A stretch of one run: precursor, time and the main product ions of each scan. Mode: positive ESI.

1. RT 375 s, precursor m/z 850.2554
(850.2513 100); (815.2158 14); (651.5395 9); (616.5414 7); (445.1223 18); (429.0896 15); (371.1019 34); (355.0703 45); (341.0214 13); (281.0519 11)

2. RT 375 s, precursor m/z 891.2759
(833.5800 21); (832.5853 7); (831.5274 21); (631.5576 100); (630.5533 60); (629.5784 4); (629.5472 13); (342.3051 6); (341.3036 9); (184.0721 5)

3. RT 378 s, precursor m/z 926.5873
(926.5845 20); (732.5546 100); (184.0735 12)

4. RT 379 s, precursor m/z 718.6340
(716.2878 4); (700.5814 7); (577.5090 8); (185.0761 32); (184.0731 100); (124.9996 4)

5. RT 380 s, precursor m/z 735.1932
(733.5531 3); (732.5547 21); (720.5551 22); (186.0778 21); (185.0766 35); (184.0735 100); (124.9990 4); (86.0965 2)

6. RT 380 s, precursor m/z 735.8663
(733.5555 10); (733.2077 4); (732.5536 10); (721.5591 9); (720.5510 8); (187.0804 5); (186.0779 35); (185.0766 45); (184.0737 100); (124.9997 3)

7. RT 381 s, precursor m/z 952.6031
(952.5984 22); (758.5688 100); (184.0728 11)

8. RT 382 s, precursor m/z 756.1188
(754.5334 22); (735.5629 11); (734.5618 20); (733.5568 16); (732.5549 22); (697.4692 4); (696.4696 12); (572.4743 11); (571.4705 5); (184.0733 100)

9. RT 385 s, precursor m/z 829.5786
(829.5868 100); (811.6088 9); (771.5735 35); (742.5360 4); (644.5662 20); (630.5525 54); (629.5499 16); (601.5124 3); (341.3039 4); (184.0707 14)

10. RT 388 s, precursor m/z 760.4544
(758.1364 8); (186.0764 20); (185.0750 45); (184.0719 100); (124.9987 4); (86.0962 2)

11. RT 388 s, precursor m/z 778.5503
(720.5507 39); (637.5178 100); (593.5496 39); (184.0714 20)

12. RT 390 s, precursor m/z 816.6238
(816.6133 20); (758.5696 100); (675.5352 7); (631.5648 14); (184.0731 16)

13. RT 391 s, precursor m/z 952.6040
(952.5992 22); (758.5710 100); (184.0730 10)

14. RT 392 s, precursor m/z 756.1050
(748.5822 45); (747.5747 78); (746.5704 45); (732.5480 14); (696.4644 9); (615.5247 23); (614.5204 37); (602.5291 15); (587.4926 7); (184.0732 100)

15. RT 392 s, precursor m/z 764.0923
(759.5856 6); (759.5673 5); (758.5650 10); (747.5729 16); (746.5739 18); (623.5046 85); (579.5334 100); (578.5151 6); (339.2885 6); (184.0718 22)

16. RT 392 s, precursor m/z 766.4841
(627.5400 5); (627.3527 6); (627.1581 7); (626.9456 4); (626.5718 5); (625.5162 100); (623.5190 4); (339.2887 19); (330.2800 5); (203.1798 4)

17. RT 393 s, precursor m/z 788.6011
(788.5985 100); (745.4753 27); (647.5001 50); (625.5167 10); (603.5364 11); (339.2885 4); (186.0770 4); (185.0761 6); (184.0724 24); (164.0075 4)

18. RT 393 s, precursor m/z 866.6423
(866.6324 23); (808.5864 100); (806.4919 2); (767.5428 13); (766.5394 2); (681.5826 5); (626.5231 10); (625.5196 3); (184.0731 12)

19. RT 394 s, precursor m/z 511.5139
(511.5107 100); (301.3165 4); (300.3079 6); (284.2840 11); (283.2838 20); (282.2840 15); (272.2778 5); (256.2564 9); (255.2510 23); (254.2520 15)

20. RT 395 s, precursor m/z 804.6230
(804.6124 26); (746.5710 100); (663.5346 6); (619.5651 3); (184.0733 18)

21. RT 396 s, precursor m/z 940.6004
(940.6011 24); (746.5709 100); (184.0741 11)

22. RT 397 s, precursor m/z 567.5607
(567.5582 100); (532.4450 12); (509.4951 4); (312.2615 8); (311.2581 7); (300.2633 2); (298.2484 4); (296.2280 3); (295.2247 2); (59.0622 18)

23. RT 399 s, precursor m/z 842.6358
(842.6373 17); (784.5843 100); (657.5812 2); (184.0732 13)

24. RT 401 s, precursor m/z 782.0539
(774.5996 10); (773.5843 18); (772.5831 9); (761.5963 6); (756.5451 6); (736.5773 11); (735.5720 15); (734.5787 16); (640.5359 17); (184.0738 100)

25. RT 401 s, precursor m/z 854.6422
(854.6364 28); (796.5859 100); (767.5413 5); (755.5411 2); (669.5751 3); (626.5178 5); (614.5215 2); (184.0736 13)

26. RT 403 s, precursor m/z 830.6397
(772.5851 100); (743.5370 2); (645.5790 5); (184.0729 16)

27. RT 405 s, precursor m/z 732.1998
(591.5256 23); (590.5231 12); (589.5204 3); (185.0766 3); (184.0744 100); (125.0001 2)

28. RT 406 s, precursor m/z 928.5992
(928.5955 24); (734.5702 100); (184.0744 11)

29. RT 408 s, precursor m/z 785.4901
(783.0671 12); (185.0762 38); (184.0733 100); (125.0000 7); (86.0978 3)

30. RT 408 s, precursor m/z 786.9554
(784.0668 4); (186.0779 11); (185.0765 28); (184.0737 100); (125.0004 4)

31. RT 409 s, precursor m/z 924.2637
(924.2714 100); (889.2242 12); (519.1350 6); (445.1190 17); (429.0903 21); (371.1003 29); (355.0663 29); (341.0168 12); (281.0534 6); (267.0066 4)

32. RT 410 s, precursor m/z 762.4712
(760.1470 11); (186.0779 27); (185.0761 52); (184.0735 100); (124.9999 6); (86.0974 3)

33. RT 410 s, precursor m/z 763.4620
(761.1426 5); (760.5851 4); (748.5839 4); (187.0802 5); (186.0777 33); (185.0763 45); (184.0733 100); (124.9991 3)

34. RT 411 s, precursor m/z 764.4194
(762.1448 4); (761.5828 5); (760.5844 6); (749.5866 6); (623.4973 13); (579.5323 18); (187.0804 9); (186.0778 44); (185.0767 47); (184.0730 100)

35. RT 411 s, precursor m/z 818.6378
(818.6331 15); (760.5858 100); (677.5493 11); (184.0734 15)

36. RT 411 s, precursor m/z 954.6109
(954.6124 21); (760.5850 100); (184.0730 10)

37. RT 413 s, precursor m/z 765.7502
(760.5919 36); (749.6018 13); (748.5886 51); (722.4783 19); (624.5055 58); (580.5385 80); (187.0817 23); (186.0785 60); (185.0784 54); (184.0731 100)

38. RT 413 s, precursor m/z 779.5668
(779.5599 100); (760.5881 3); (739.4641 4); (651.4389 4); (638.5178 7); (594.5485 8); (577.5314 3); (504.3435 10); (478.3329 9); (184.0718 3)

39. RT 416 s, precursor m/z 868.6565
(868.6523 17); (810.6008 100); (769.5571 6); (683.5961 3); (628.5377 6); (184.0724 13)

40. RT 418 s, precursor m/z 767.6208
(749.6038 4); (724.4887 11); (627.5307 21); (626.5181 100); (625.5212 10); (604.5313 8); (577.5192 20); (339.2901 6); (184.0748 4); (164.0058 4)

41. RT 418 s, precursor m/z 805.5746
(805.5722 100); (760.5801 11); (747.5912 19); (718.5345 30); (706.5490 7); (666.2830 6); (651.5380 74); (577.5184 36); (504.3494 17); (184.0709 14)

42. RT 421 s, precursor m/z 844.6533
(844.6553 16); (786.6027 100); (184.0733 13)

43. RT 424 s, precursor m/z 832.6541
(774.6024 100); (773.5088 5); (649.5140 5); (604.5355 2); (184.0729 15)

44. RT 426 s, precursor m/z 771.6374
(630.5476 100); (629.5427 16); (628.5377 16); (343.3112 3); (342.3088 4); (184.0733 3)

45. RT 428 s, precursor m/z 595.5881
(595.5872 100); (560.4752 11); (537.5316 14); (340.2935 6); (339.2891 5); (326.2778 5); (325.2750 5); (285.2425 3); (282.2802 3); (59.0627 34)

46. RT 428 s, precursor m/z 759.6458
(618.5457 100); (617.5416 18); (616.5370 17); (591.5369 4); (343.3127 3); (342.3054 3); (341.3044 3); (195.0357 14); (185.0750 6); (184.0730 62)

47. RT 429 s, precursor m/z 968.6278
(968.6287 28); (774.6017 100); (184.0725 10)

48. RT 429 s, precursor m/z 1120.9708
(1104.0175 7); (582.5085 26); (556.4940 10); (547.4719 13); (539.5419 50); (538.5386 100); (537.5342 60); (521.4585 8); (313.2739 9); (311.2582 15)

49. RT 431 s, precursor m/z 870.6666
(870.6625 22); (812.6163 100); (783.5819 2); (729.6005 3); (685.6127 7); (184.0719 12)

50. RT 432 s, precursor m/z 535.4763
(533.8123 2); (517.5182 22); (505.5179 7); (283.2826 14); (282.2794 13); (271.2798 2); (265.2724 100); (264.2686 95); (253.2709 10); (252.2681 10)

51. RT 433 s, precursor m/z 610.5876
(610.5804 83); (593.5060 24); (575.4952 100); (339.2812 28); (338.2786 30); (337.2748 12); (313.2644 28); (312.2616 42); (311.2575 27); (59.0623 23)

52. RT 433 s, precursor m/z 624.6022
(624.6033 27); (537.5348 100); (299.3062 15); (282.2785 25); (281.2954 11)

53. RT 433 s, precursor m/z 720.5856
(720.5841 100); (718.2726 1); (579.5317 22); (184.0729 33)

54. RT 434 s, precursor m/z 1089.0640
(1089.0643 27); (552.5350 11); (537.5356 100); (534.5253 29); (299.3061 3); (282.2783 4); (281.2950 4); (264.2684 3)

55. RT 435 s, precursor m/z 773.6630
(755.6150 2); (632.5602 100); (631.5566 18); (630.5500 21); (237.0834 6); (195.0349 4); (185.0759 2); (184.0737 26)

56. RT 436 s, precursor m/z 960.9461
(960.9423 35); (942.7361 2); (679.5690 4); (537.5354 80); (424.4151 100); (382.4024 6); (338.3766 8); (299.3059 2); (282.2817 3); (281.2950 4)

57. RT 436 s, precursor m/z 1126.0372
(1126.0317 100); (1108.7649 4); (786.6030 52); (622.6304 5); (574.5165 99); (561.5267 15); (560.5200 37); (559.5198 25); (534.4162 4); (184.0722 3)

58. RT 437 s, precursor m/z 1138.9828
(1138.9950 74); (1121.7754 3); (1103.7725 3); (799.6058 3); (587.4664 28); (576.4727 2); (575.4706 3); (574.5181 100); (560.5215 44); (559.5169 44)

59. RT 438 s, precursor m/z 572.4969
(555.4924 8); (537.4778 100); (315.2819 11); (314.2766 11); (313.2678 18); (312.2617 13); (301.2635 23); (300.2623 30); (299.2574 23); (286.2445 9)

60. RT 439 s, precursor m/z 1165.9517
(1165.9562 53); (625.4729 4); (614.4786 8); (613.4780 100); (601.4771 36); (587.4631 44); (575.5135 14); (575.4644 16); (574.5137 13)

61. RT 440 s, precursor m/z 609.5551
(592.5005 19); (574.4907 100); (340.2928 19); (339.2898 15); (338.2776 40); (337.2740 31); (312.2622 56); (311.2583 55); (310.2457 6); (285.2423 5)

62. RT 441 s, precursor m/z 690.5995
(690.5976 100); (630.4572 13); (575.4980 9); (549.5242 12); (549.4873 11); (378.2803 12); (327.2890 4); (313.2742 17); (184.0755 6); (100.1126 46)

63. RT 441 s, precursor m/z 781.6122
(781.6174 100); (723.5555 1); (722.5510 22); (640.5443 3); (598.5493 17); (598.5142 2); (587.4698 4); (579.5440 1); (492.3459 2); (184.0754 3)

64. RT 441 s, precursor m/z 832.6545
(832.6504 13); (774.5988 100); (649.5097 3); (647.5949 7); (184.0727 17)

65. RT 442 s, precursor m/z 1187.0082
(1187.0172 9); (608.5242 100); (596.5244 50); (591.4951 9); (573.4880 24); (561.4871 19); (339.2897 17); (337.2736 14); (325.2737 10); (311.2580 27)

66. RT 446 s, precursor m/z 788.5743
(786.0907 20); (605.5486 4); (524.3707 8); (185.1690 5); (185.0704 7); (184.9629 7); (184.8521 6); (184.0734 100); (125.0002 11); (86.0974 4)

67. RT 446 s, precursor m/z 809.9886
(790.6129 17); (789.6155 54); (788.6164 100); (751.5254 14); (668.5728 10); (627.5358 6); (605.5462 10); (524.3666 6); (504.3387 4); (184.0721 65)

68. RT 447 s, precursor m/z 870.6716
(870.6709 16); (812.6157 100); (771.5702 2); (630.5540 2); (184.0731 12)

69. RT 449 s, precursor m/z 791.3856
(789.0864 4); (187.0808 3); (186.0773 24); (185.0761 37); (184.0731 100); (124.9990 3)

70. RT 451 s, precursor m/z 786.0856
(645.5731 9); (644.5721 34); (605.5463 6); (185.0759 2); (184.0735 100); (125.0001 2)

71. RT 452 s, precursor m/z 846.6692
(846.6660 15); (788.6165 100); (705.5824 9); (184.0735 12)

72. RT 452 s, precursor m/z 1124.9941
(1124.9849 9); (584.5256 100); (558.5144 36); (549.4859 76); (541.4791 9); (523.4694 59); (339.2944 17); (313.2747 51); (311.2563 17); (285.2417 18)

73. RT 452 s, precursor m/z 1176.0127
(609.5319 91); (608.5227 100); (584.5236 42); (574.4913 29); (573.4896 41); (549.4841 91); (339.2905 61); (313.2756 57); (311.2585 36); (285.2415 21)

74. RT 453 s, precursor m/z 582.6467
(565.5641 11); (547.4753 100); (537.5498 6); (339.2864 22); (313.2746 45); (311.2584 86); (309.2406 8); (285.2463 13); (282.2755 7); (121.0979 5)

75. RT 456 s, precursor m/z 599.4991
(582.5189 9); (564.5072 100); (340.2929 24); (339.2896 19); (328.2924 15); (327.2890 17); (312.2617 17); (311.2588 19); (300.2623 17); (299.2573 19)

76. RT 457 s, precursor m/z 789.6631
(787.0892 12); (525.3770 3); (185.0763 40); (184.0738 100); (125.0000 7); (86.0978 3)

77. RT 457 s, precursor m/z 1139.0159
(1139.0206 20); (584.5247 100); (572.5255 61); (567.4982 10); (555.4974 10); (549.4879 57); (537.4905 53); (313.2738 58); (311.2577 14); (299.2574 14)

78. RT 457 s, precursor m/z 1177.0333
(1177.0347 14); (610.5406 100); (593.5162 18); (584.5261 45); (575.5046 54); (567.4997 6); (549.4894 32); (339.2903 37); (313.2750 27); (311.2588 30)

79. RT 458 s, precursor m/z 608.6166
(573.4855 42); (552.3329 84); (496.2677 100); (495.2641 26); (440.2061 34); (439.2038 14); (341.3027 22); (339.2883 41); (313.2718 14); (311.2540 15)

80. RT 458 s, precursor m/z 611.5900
(594.5164 15); (576.5036 100); (340.2918 95); (339.2884 87); (338.2776 15); (337.2743 12); (314.2778 20); (313.2744 20); (312.2611 69); (311.2573 71)

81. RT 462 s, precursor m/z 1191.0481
(1191.0454 20); (610.5400 100); (598.5396 59); (593.5128 9); (575.5026 50); (563.5027 36); (339.2892 39); (313.2735 19); (311.2578 16); (299.2572 9)

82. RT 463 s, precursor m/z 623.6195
(623.6172 100); (606.5190 6); (588.5084 14); (565.5649 16); (350.2792 3); (314.2783 16); (313.2745 17); (300.2628 5); (299.2585 5); (59.0634 35)

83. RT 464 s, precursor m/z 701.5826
(701.5839 100); (641.5202 6); (641.4795 3); (619.4734 3); (616.5315 2); (616.4998 2); (524.4537 2); (303.2117 4); (184.0750 6); (59.0621 14)

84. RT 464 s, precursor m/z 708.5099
(708.5138 100); (663.4509 78); (607.3922 39); (575.5027 3); (567.5725 2); (551.3276 28); (495.2676 21); (439.2106 6); (310.3210 3); (144.1017 3)

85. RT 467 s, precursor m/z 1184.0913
(603.4968 21); (565.5671 100)

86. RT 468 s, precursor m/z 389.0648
(389.0679 5); (371.0570 18); (195.0372 100); (152.9900 2); (134.9787 4); (116.9686 29)

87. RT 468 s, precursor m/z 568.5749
(568.5753 100); (550.5551 8); (329.3441 4); (313.3222 4); (312.3199 12); (311.3161 11); (310.3209 7); (301.3138 3); (284.2878 13); (283.2836 9)

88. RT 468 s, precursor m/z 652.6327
(652.6355 30); (565.5684 100); (327.3380 9); (310.3105 12); (309.3271 6); (299.3084 6); (282.2791 12); (281.2954 6)

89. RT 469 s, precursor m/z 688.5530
(671.5303 100); (653.5464 12); (393.3705 9); (389.2715 11); (365.2986 10); (364.2916 8); (340.2921 7); (314.2753 8); (313.2742 9); (149.0236 35)

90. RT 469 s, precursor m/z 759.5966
(759.5920 87); (565.5651 10); (195.0363 100); (184.0729 7); (116.9684 8)

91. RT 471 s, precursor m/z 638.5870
(621.5370 22); (603.5261 100); (365.3010 4); (341.2968 39); (340.2938 58); (339.2880 45); (338.2782 20); (337.2742 11); (314.2763 5); (313.2717 5)

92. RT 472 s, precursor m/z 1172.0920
(603.4952 100); (591.4940 53); (565.5656 48)

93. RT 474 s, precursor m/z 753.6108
(753.6135 100); (693.4869 13); (627.5209 4); (591.5016 5); (576.5211 5); (559.5165 6); (363.2904 6); (339.2938 9); (311.2572 5); (59.0632 11)

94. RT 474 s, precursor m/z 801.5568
(801.5599 13); (660.5950 7); (237.0841 2); (195.0367 73); (185.0765 5); (184.0736 100); (116.9684 4)

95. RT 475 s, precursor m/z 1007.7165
(1007.7161 20); (813.6833 100); (184.0738 15)

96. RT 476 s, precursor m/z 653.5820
(653.5804 100); (636.5614 3); (635.6133 3); (618.5496 8); (618.5156 3); (566.5659 8); (353.2990 3); (340.2923 3); (327.2919 3); (59.0623 39)

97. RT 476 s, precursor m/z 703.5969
(607.4619 4); (363.2879 3); (195.0445 4); (184.0729 100); (124.9987 5); (86.1000 2); (59.0629 47)

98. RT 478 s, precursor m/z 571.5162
(554.5139 15); (553.5101 100); (536.5229 15); (536.5039 2); (536.4771 9); (316.2657 5); (315.2809 17); (314.2774 43); (313.2775 30); (57.0740 5)

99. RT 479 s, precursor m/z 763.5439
(763.5375 8); (761.1695 2); (195.0374 72); (185.0771 16); (184.0741 100); (116.9684 4)

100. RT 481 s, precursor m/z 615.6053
(598.5372 9); (580.5288 100); (578.5214 8); (342.3003 17); (341.2964 29); (340.2933 22); (316.2839 14); (315.2810 27); (314.2777 27); (313.2737 10)

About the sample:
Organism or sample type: Homo sapiens
Sample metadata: method: positive mode QTOF; material: cultured liver cells; strain: Huh-7
Title: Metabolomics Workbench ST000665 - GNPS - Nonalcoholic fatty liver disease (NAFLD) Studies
